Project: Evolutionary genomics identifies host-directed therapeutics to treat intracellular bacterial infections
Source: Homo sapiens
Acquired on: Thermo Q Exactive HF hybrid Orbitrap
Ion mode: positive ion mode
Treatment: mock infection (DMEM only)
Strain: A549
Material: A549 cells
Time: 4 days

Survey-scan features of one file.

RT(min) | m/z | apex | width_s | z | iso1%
4.22 | 772.5479 | 1.0e6 | 4 | 1 | 70
4.22 | 1430.0178 | 9.2e5 | 4 | - | -
4.24 | 691.5092 | 5.4e6 | 6 | - | -
4.24 | 778.5939 | 4.9e6 | 4 | 1 | 42
4.24 | 301.7966 | 2.7e6 | 4 | - | -
4.24 | 1377.0425 | 1.9e6 | 4 | 1 | 104
4.24 | 675.8635 | 1.8e6 | 4 | 1 | 45
4.24 | 1422.0511 | 1.8e6 | 4 | 1 | 90
4.24 | 675.2378 | 1.3e6 | 4 | - | -
4.24 | 746.5329 | 9.6e5 | 8 | - | -
4.25 | 747.5152 | 3.7e6 | 9 | - | -
4.25 | 663.5146 | 2.3e6 | 8 | - | -
4.25 | 733.5962 | 1.5e6 | 4 | 1 | 52
4.25 | 675.8775 | 1.3e6 | 3 | - | -
4.25 | 808.5840 | 1.2e6 | 4 | 1 | 54
4.25 | 1350.0782 | 1.1e7 | 2 | 1 | 78
4.25 | 1403.0577 | 4.8e6 | 3 | 1 | 80
4.25 | 1444.0337 | 1.4e6 | 4 | - | -
4.25 | 674.5311 | 1.3e6 | 3 | - | -
4.25 | 676.2258 | 8.6e5 | 3 | - | -
4.26 | 1453.0663 | 9.8e5 | 3 | 1 | 89
4.26 | 713.4978 | 9.0e5 | 5 | - | -
4.26 | 708.5535 | 9.0e5 | 4 | - | -
4.28 | 864.5737 | 8.6e6 | 5 | 1 | 52
4.28 | 566.4177 | 6.8e6 | 4 | 1 | 33
4.28 | 790.6307 | 4.1e6 | 4 | 1 | 50
4.28 | 592.4332 | 2.1e6 | 4 | - | -
4.28 | 888.5730 | 1.9e6 | 4 | - | -
4.28 | 348.2014 | 1.9e6 | 93 | 1 | 27
4.28 | 786.5711 | 1.8e6 | 8 | 1 | 56
4.28 | 300.1440 | 9.9e5 | 4 | - | -
4.28 | 436.2540 | 9.2e5 | 80 | - | -
4.28 | 1445.0378 | 8.6e5 | 4 | - | -
4.28 | 828.5526 | 1.4e6 | 4 | 1 | 50
4.28 | 365.3046 | 1.0e6 | 11 | - | -
4.28 | 847.5469 | 8.5e5 | 4 | - | -
4.30 | 784.5839 | 2.4e6 | 5 | 1 | 46
4.30 | 850.5433 | 6.1e6 | 3 | 1 | 44
4.30 | 900.5583 | 3.7e6 | 6 | 1 | 47
4.30 | 750.5048 | 2.6e6 | 12 | 1 | 45
4.30 | 311.2574 | 2.3e6 | 8 | - | -
4.30 | 826.5930 | 2.0e6 | 4 | 1 | 48
4.30 | 769.4990 | 1.3e6 | 4 | - | -
4.30 | 833.5167 | 1.1e6 | 4 | 1 | 70
4.30 | 726.5424 | 1.1e6 | 5 | 1 | 72
4.30 | 889.5759 | 9.3e5 | 5 | - | -
4.31 | 573.4873 | 2.3e6 | 4 | 1 | 45
4.31 | 689.5296 | 1.7e6 | 12 | - | -
4.31 | 722.5402 | 1.1e6 | 6 | - | -
4.31 | 1425.0140 | 1.1e6 | 4 | 1 | 92
4.31 | 761.5884 | 8.8e5 | 6 | - | -
4.31 | 623.5031 | 8.3e5 | 3 | - | -
4.32 | 736.4903 | 4.5e6 | 4 | 1 | 41
4.32 | 736.5576 | 4.2e6 | 5 | - | -
4.32 | 1456.0287 | 2.6e6 | 3 | 1 | 90
4.32 | 758.5689 | 1.8e6 | 5 | 1 | 61
4.32 | 748.5184 | 1.8e6 | 7 | - | -
4.32 | 301.7874 | 1.7e6 | 7 | - | -
4.32 | 841.5780 | 1.2e6 | 5 | 1 | 54
4.33 | 1406.0187 | 6.3e6 | 4 | 1 | 91
4.33 | 1482.1171 | 1.8e6 | 2 | 1 | 79
4.33 | 1454.0775 | 1.3e6 | 3 | - | -
4.33 | 765.6117 | 1.2e6 | 5 | - | -
4.33 | 686.4742 | 2.2e6 | 7 | - | -
4.33 | 779.6278 | 1.4e6 | 3 | - | -
4.33 | 1394.0199 | 1.3e6 | 4 | 1 | 81
4.33 | 716.4641 | 1.0e6 | 3 | - | -
4.33 | 313.1428 | 9.0e5 | 7 | - | -
4.34 | 700.4890 | 9.9e6 | 5 | 1 | 44
4.34 | 688.5257 | 4.1e6 | 12 | - | -
4.34 | 691.5103 | 3.2e6 | 4 | 1 | 32
4.34 | 1429.0719 | 3.0e6 | 3 | 1 | 71
4.34 | 1455.0840 | 2.3e6 | 4 | - | -
4.34 | 737.5608 | 2.2e6 | 4 | - | -
4.34 | 700.5264 | 1.5e6 | 8 | - | -
4.34 | 677.4875 | 1.0e6 | 4 | - | -
4.34 | 1451.0281 | 9.8e5 | 3 | - | -
4.35 | 1402.1118 | 6.5e6 | 3 | 1 | 104
4.35 | 758.4959 | 2.3e6 | 14 | 1 | 40
4.35 | 701.2169 | 1.9e6 | 4 | 1 | 56
4.35 | 701.8803 | 1.4e6 | 3 | 3 | 75
4.35 | 1560.0821 | 1.1e6 | 3 | 1 | 91
4.36 | 1482.0514 | 1.8e6 | 3 | - | -
4.36 | 1474.0819 | 1.3e6 | 3 | - | -
4.36 | 723.5410 | 8.8e6 | 5 | 1 | 50
4.36 | 801.5831 | 1.3e6 | 3 | - | -
4.36 | 785.5148 | 1.1e6 | 3 | - | -
4.36 | 774.5684 | 9.0e5 | 3 | - | -
4.37 | 650.5109 | 4.4e6 | 3 | 1 | 41
4.37 | 802.5941 | 4.0e6 | 5 | 1 | 46
4.37 | 926.5734 | 3.8e6 | 5 | 1 | 68
4.37 | 808.5120 | 2.4e6 | 5 | - | -
4.37 | 1456.0969 | 1.2e6 | 4 | - | -
4.37 | 824.5792 | 1.1e6 | 3 | - | -
4.37 | 732.5522 | 1.1e6 | 2 | - | -
4.37 | 814.6300 | 9.3e5 | 3 | - | -
4.38 | 662.5112 | 2.1e6 | 3 | 1 | 47
4.38 | 636.4590 | 1.5e6 | 11 | - | -
4.38 | 801.6479 | 1.4e6 | 7 | - | -
4.38 | 448.3906 | 1.1e6 | 3 | - | -
